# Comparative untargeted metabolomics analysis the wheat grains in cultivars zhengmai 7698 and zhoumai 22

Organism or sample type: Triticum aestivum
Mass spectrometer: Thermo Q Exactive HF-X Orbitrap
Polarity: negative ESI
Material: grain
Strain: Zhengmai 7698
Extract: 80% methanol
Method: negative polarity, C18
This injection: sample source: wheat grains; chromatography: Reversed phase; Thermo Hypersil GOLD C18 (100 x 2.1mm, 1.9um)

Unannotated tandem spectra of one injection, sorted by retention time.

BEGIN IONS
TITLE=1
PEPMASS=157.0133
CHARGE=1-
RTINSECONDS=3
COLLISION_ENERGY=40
127.7794 92
126.1909 84
117.3984 83
110.4682 98
75.1382 81
74.4008 100
74.0764 94
END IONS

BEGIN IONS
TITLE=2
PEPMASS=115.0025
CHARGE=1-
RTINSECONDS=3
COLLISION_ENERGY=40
86.7735 90
85.8253 80
62.3507 100
END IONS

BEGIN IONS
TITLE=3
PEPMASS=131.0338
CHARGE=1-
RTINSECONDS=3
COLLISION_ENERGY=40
125.3003 90
115.5524 99
99.8744 89
74.2777 100
55.6289 86
END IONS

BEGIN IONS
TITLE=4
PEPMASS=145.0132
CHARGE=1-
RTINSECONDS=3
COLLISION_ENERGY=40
62.9205 80
62.3628 100
END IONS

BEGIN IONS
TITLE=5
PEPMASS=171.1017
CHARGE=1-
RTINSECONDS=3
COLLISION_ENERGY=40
166.1001 79
163.9332 71
136.1664 69
130.0195 70
125.1329 68
125.0499 92
106.0228 75
99.9910 66
98.9184 100
86.9220 65
85.9939 74
85.0755 60
79.0898 77
65.0180 63
63.0805 60
END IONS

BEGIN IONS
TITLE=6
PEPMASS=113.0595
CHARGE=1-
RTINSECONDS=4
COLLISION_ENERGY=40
104.0459 76
82.1034 76
79.2997 78
62.3857 100
END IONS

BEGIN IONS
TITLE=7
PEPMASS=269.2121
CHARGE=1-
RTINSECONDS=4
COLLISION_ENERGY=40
232.1254 86
214.0176 91
173.8699 98
139.8319 91
72.8964 100
END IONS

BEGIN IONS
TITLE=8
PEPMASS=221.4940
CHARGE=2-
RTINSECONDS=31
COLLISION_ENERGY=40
206.0217 100
203.0950 70
191.0936 24
190.9985 60
173.0839 35
161.0835 47
132.9598 31
131.0702 49
117.0562 45
113.0610 30
103.9190 97
101.0595 57
101.0245 34
99.0453 39
87.9250 37
87.0440 78
85.0292 40
83.0498 33
73.0283 87
71.0133 31
59.0126 73
57.0338 29
END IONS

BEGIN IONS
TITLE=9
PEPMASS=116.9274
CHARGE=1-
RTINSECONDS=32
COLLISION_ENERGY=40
116.9275 100
108.0537 5
99.9256 20
98.6698 6
72.5097 7
71.6081 6
70.1925 5
55.4007 5
END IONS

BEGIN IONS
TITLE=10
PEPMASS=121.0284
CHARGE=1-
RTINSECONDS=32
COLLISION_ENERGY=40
121.0284 100
116.8089 6
79.4340 6
71.7313 5
62.3733 13
END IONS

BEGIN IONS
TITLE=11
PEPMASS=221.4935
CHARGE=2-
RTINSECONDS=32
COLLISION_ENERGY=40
300.9767 17
288.8832 10
216.4592 46
216.4322 34
206.0218 61
190.9985 41
178.3710 10
177.9588 20
176.9499 10
153.0193 10
152.9792 11
149.0261 11
145.9321 10
132.9599 28
123.9461 11
103.9191 100
101.0235 9
88.9690 12
87.9252 42
71.0130 10
62.3867 13
59.0129 10
END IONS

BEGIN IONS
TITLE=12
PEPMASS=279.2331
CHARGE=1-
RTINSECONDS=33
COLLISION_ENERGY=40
279.2332 79
250.9193 38
222.9254 27
214.9292 17
194.9314 8
190.9232 6
174.9552 39
164.9263 41
164.1573 5
148.9568 100
146.9602 40
144.0542 5
136.9332 18
120.9612 79
118.9665 11
108.9231 6
106.9282 6
104.9592 10
92.9665 8
END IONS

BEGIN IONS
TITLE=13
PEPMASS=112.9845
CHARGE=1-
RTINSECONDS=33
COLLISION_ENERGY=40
88.8652 71
62.3933 100
END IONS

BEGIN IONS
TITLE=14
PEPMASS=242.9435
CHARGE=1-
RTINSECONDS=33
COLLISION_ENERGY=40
215.8259 4
196.9709 2
174.9914 1
174.9555 100
160.9765 1
146.9603 68
118.9652 14
END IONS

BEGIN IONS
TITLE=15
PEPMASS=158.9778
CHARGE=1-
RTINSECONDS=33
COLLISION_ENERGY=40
158.9777 8
130.9827 100
130.9554 1
129.0198 2
114.9876 9
111.0087 1
102.9876 32
99.0084 1
97.0656 2
86.9926 12
73.0287 2
71.0130 1
70.9977 6
59.0130 1
END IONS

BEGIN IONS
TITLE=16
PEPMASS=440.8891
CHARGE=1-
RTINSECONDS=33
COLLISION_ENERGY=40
326.8559 5
304.9138 88
300.9732 12
214.8265 59
174.9554 100
149.1523 5
146.9604 64
118.9660 11
107.8608 5
99.9420 5
END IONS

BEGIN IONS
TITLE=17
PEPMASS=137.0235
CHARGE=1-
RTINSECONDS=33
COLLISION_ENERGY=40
85.9338 100
62.3701 99
END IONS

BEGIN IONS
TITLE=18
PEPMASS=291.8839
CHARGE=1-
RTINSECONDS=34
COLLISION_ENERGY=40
217.1883 100
217.1630 27
196.2231 15
103.9203 65
87.9248 20
END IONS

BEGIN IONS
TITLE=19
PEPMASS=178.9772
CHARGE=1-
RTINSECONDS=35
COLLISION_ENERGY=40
178.9772 35
164.0100 1
161.0442 2
151.0395 1
150.9531 18
148.8995 1
136.0154 2
135.0442 1
134.9869 100
134.9138 1
122.9581 5
122.8930 1
110.9835 1
110.9745 2
108.0207 2
90.9969 41
90.9234 2
89.0230 2
87.0073 2
78.9578 1
71.0125 2
59.0125 2
END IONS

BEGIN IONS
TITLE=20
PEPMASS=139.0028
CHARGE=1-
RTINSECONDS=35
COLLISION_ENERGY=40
129.6789 70
116.2688 70
68.4065 65
66.1016 74
62.3806 100
59.3717 65
END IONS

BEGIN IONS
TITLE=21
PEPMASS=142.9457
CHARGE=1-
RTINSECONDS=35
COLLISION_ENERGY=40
94.4159 57
91.2238 57
62.3827 100
59.1354 72
END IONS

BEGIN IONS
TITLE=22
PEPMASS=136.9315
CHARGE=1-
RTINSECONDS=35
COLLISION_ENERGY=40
71.7135 47
62.9912 40
62.4146 100
62.4111 72
61.6269 50
57.3939 46
END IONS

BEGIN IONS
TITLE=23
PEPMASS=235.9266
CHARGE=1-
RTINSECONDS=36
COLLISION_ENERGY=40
199.0371 51
177.0565 49
103.9199 100
100.1166 45
97.0984 44
87.9242 57
END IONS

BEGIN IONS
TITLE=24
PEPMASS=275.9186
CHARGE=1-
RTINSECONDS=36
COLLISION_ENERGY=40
229.8779 19
214.3256 100
202.5791 6
181.8994 24
175.8705 6
62.4235 6
60.4272 6
55.7740 6
51.7691 6
END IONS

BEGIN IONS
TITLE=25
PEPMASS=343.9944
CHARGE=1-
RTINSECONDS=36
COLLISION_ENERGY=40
301.0159 13
300.9790 27
300.8271 12
275.7986 11
217.0229 100
206.0723 14
END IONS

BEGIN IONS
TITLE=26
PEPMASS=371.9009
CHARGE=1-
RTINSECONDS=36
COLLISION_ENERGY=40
327.2620 34
238.0800 36
222.2008 32
214.9415 47
214.9003 100
163.0043 34
103.9205 38
END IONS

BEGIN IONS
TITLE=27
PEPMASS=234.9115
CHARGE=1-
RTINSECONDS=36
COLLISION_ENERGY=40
219.1909 57
219.1650 89
198.8950 31
166.9259 100
141.0168 29
138.9297 48
134.8655 42
END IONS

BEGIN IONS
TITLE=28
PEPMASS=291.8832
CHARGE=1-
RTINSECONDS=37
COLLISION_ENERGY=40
215.2838 32
215.2579 100
155.8116 12
87.7154 12
62.4050 12
END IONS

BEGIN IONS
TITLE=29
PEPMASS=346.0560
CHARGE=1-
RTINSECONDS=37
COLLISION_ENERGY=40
346.0586 53
119.8410 24
96.9686 29
78.9584 100
66.8839 27
END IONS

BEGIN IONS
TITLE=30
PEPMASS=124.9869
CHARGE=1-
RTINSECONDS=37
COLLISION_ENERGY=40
110.0207 91
100.3001 83
91.6695 100
83.5165 93
66.4117 79
64.5186 82
53.0489 83
END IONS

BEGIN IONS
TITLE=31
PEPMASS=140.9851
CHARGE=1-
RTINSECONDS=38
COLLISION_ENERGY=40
62.3767 100
53.4415 60
53.3904 63
END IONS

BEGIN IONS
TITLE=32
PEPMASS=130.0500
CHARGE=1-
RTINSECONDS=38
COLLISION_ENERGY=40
120.3913 100
103.8921 66
103.4254 76
93.6294 78
60.7395 69
57.1750 68
END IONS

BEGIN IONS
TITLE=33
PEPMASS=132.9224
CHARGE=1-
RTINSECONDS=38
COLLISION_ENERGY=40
114.3408 99
78.2885 99
53.6409 100
END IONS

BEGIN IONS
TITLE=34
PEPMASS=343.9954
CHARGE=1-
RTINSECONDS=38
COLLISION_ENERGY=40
343.9993 100
300.9849 77
295.9615 60
259.9717 66
257.7978 65
194.2365 55
192.2288 59
116.1202 58
END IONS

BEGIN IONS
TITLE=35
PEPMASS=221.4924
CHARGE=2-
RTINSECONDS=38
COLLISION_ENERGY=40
379.3066 11
300.9907 18
219.9390 55
218.1800 9
206.0248 33
202.9140 15
202.8898 11
192.9284 100
191.0005 24
184.8773 15
176.9343 16
174.9185 65
131.8402 9
107.4578 9
103.9200 18
87.9250 11
74.9910 10
66.5792 12
62.3624 12
55.0806 9
52.9011 9
END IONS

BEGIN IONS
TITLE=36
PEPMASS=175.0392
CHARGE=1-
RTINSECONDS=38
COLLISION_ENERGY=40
160.9760 2
146.9882 1
146.9603 100
118.9652 31
102.9700 1
END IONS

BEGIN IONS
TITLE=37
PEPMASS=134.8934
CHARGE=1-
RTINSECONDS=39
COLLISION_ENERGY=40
105.2125 100
87.9580 98
65.5751 98
56.7948 93
55.7084 93
END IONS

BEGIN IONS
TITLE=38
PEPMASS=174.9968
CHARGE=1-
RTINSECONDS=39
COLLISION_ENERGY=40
160.9760 2
146.9891 1
146.9602 100
118.9652 32
102.9701 1
END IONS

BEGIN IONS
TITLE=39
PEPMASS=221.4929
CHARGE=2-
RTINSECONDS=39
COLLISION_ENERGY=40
300.9996 12
287.5073 10
217.9837 13
206.0221 47
202.9156 12
202.8887 14
192.9283 100
190.9989 23
176.9367 10
175.8078 11
174.9177 48
103.9199 25
101.0240 13
87.9241 11
76.7703 9
76.3488 9
71.0129 10
57.2234 8
55.0259 9
END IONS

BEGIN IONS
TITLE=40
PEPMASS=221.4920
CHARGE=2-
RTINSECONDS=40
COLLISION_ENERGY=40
338.5908 10
276.8691 12
239.3096 13
217.9741 12
216.8634 9
206.0244 31
203.8326 14
202.9146 19
192.9284 100
191.0003 28
184.8774 13
174.9183 56
158.9242 17
152.9797 11
134.0728 10
127.2768 11
113.0017 13
103.9199 17
101.0237 12
87.2349 11
66.8109 10
51.9967 10
END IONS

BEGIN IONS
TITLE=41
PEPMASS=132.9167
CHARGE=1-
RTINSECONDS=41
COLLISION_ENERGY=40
97.6915 100
69.0197 98
59.9567 82
52.6342 88
END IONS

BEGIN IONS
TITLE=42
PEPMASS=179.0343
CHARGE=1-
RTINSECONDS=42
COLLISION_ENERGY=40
179.0343 10
164.0100 1
161.0447 2
151.0392 2
151.0025 1
150.9531 12
136.0154 2
135.0439 2
134.9870 100
122.9583 4
122.8932 1
108.0203 2
92.9944 2
90.9969 40
90.9235 2
89.0231 1
87.0076 1
78.9576 2
71.0126 1
59.0125 3
END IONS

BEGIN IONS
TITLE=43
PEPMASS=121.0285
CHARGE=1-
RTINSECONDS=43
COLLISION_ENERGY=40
121.0283 100
92.9366 4
65.8759 4
63.8988 4
END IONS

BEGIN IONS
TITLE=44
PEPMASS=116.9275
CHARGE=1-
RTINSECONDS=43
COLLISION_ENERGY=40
116.9274 100
114.6204 11
99.9252 13
84.7396 11
62.9175 11
62.4092 20
54.6912 10
54.3684 9
END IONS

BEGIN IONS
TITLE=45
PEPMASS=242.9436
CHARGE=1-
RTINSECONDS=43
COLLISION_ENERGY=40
215.8202 14
174.9554 100
174.9106 2
146.9603 74
118.9652 14
66.0775 2
END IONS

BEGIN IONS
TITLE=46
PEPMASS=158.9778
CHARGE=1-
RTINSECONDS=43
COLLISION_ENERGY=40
158.9796 6
130.9827 100
129.0191 2
114.9877 7
102.9876 36
101.0239 1
99.0081 2
97.0658 2
86.9927 10
73.0287 2
70.9977 4
END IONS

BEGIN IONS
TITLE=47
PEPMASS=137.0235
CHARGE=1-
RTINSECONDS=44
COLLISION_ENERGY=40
73.3978 80
70.2508 88
62.3584 100
56.4552 84
END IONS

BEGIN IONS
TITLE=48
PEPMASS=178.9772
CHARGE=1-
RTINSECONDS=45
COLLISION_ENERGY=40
178.9774 36
164.0114 1
161.0447 1
151.0390 1
151.0026 1
150.9533 13
136.0153 2
135.0446 2
134.9870 100
134.9135 2
122.9580 3
110.9838 1
110.9748 2
108.0206 2
94.9914 1
92.9946 2
90.9970 42
90.9235 1
89.0230 2
87.0074 2
71.0125 2
59.0123 2
END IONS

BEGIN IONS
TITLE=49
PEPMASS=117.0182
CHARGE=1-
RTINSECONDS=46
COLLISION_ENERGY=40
80.0953 60
78.9440 60
62.4147 100
END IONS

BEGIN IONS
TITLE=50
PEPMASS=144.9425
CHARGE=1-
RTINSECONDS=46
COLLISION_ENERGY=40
106.5424 76
103.7029 85
97.4132 83
94.6850 87
85.5988 86
75.6230 100
68.5332 81
END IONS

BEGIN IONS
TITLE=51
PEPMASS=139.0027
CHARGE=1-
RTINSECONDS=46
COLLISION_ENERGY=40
108.8787 48
103.5355 60
99.3649 54
96.7376 47
82.9740 56
67.6642 45
62.3872 100
60.2398 49
59.2567 50
END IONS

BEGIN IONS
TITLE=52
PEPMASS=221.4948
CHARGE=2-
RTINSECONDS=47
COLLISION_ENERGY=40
301.0056 11
256.0784 8
227.6491 9
219.9500 35
219.9241 16
206.0244 26
203.8345 11
202.9158 18
202.8923 10
193.9300 16
192.9287 100
191.0004 25
179.3225 10
176.9347 11
174.9175 41
158.9240 12
103.9202 11
80.8013 9
62.3607 10
END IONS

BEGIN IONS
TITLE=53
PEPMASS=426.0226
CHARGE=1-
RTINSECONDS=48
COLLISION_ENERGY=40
426.0270 97
301.0138 69
300.9770 100
261.0130 52
158.9561 54
158.9258 60
134.0474 60
78.9583 100
65.0750 56
52.9398 47
END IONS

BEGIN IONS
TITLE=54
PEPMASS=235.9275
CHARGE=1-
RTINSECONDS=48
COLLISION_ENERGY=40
217.5057 100
124.4179 16
103.9199 17
85.5052 12
82.4866 13
73.7430 13
70.2979 14
62.4895 15
62.3760 23
END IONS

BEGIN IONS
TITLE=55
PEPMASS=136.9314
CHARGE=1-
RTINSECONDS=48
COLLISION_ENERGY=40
93.8164 51
83.4644 57
62.4115 100
60.3164 50
END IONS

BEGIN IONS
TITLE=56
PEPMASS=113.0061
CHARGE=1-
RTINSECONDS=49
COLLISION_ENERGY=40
72.5448 53
62.4276 100
END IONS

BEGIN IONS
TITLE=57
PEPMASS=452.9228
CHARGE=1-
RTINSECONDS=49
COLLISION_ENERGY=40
300.9998 100
131.0426 34
112.9850 57
92.9965 40
64.0905 37
END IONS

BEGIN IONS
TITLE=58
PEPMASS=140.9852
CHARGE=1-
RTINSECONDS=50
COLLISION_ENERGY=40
118.6858 100
104.1555 86
99.8485 71
98.0201 85
80.5969 75
68.3293 89
65.8974 73
END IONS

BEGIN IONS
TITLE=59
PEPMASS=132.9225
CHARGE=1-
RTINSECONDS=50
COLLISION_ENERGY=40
101.0102 64
71.5611 64
62.3531 100
59.5415 59
END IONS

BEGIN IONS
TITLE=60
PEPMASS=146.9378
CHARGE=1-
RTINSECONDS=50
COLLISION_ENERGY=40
134.4092 63
80.2935 68
67.3678 62
67.0082 60
62.4005 100
60.4274 55
58.3308 51
51.4421 71
END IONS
